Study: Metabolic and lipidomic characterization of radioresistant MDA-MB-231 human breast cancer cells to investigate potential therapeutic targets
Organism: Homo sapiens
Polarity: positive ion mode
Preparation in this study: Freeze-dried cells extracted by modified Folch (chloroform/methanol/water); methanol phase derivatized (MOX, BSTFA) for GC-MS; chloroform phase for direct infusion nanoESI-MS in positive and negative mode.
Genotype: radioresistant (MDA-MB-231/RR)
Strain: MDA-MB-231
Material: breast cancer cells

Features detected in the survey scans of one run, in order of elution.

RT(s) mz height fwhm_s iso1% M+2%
101 813.0 1.8e4 1 - -
102 719.9 2.9e4 2 - -
102 772.6 2.3e4 9 - -
102 1032.7 2.0e4 6 - -
102 484.7 1.9e4 6 - -
102 817.0 3.1e4 12 - -
102 808.6 2.8e4 4 - -
102 783.8 2.3e4 1 - -
102 1040.6 2.0e4 4 - -
102 626.1 1.9e4 9 - -
102 812.7 1.9e4 8 - -
102 1069.6 2.0e4 4 - -
102 598.4 1.9e4 3 - -
102 720.6 3.5e4 2 - -
102 746.3 3.0e4 8 - -
102 578.3 2.9e4 6 - -
102 595.3 2.8e4 2 - -
102 796.1 2.4e4 4 - -
102 606.5 2.3e4 3 - -
102 670.9 2.2e4 7 - -
102 671.3 2.2e4 10 - -
102 1168.3 2.2e4 13 - -
102 577.7 2.0e4 1 - -
102 677.1 1.9e4 1 - -
102 921.2 1.8e4 1 75 -
102 985.3 3.0e4 3 - -
102 789.8 3.0e4 3 75 -
102 774.5 2.5e4 9 - -
102 1034.2 2.5e4 2 - -
102 780.5 2.0e4 4 - -
102 1009.8 2.9e4 2 - -
102 721.4 2.9e4 5 - -
102 792.6 2.3e4 9 - -
102 504.6 2.2e4 3 - -
102 598.7 2.3e4 4 - -
102 586.0 2.1e4 7 - -
102 718.6 2.0e4 1 - -
102 782.2 2.0e4 3 - -
103 768.4 3.3e4 4 - -
103 822.6 2.8e4 10 - -
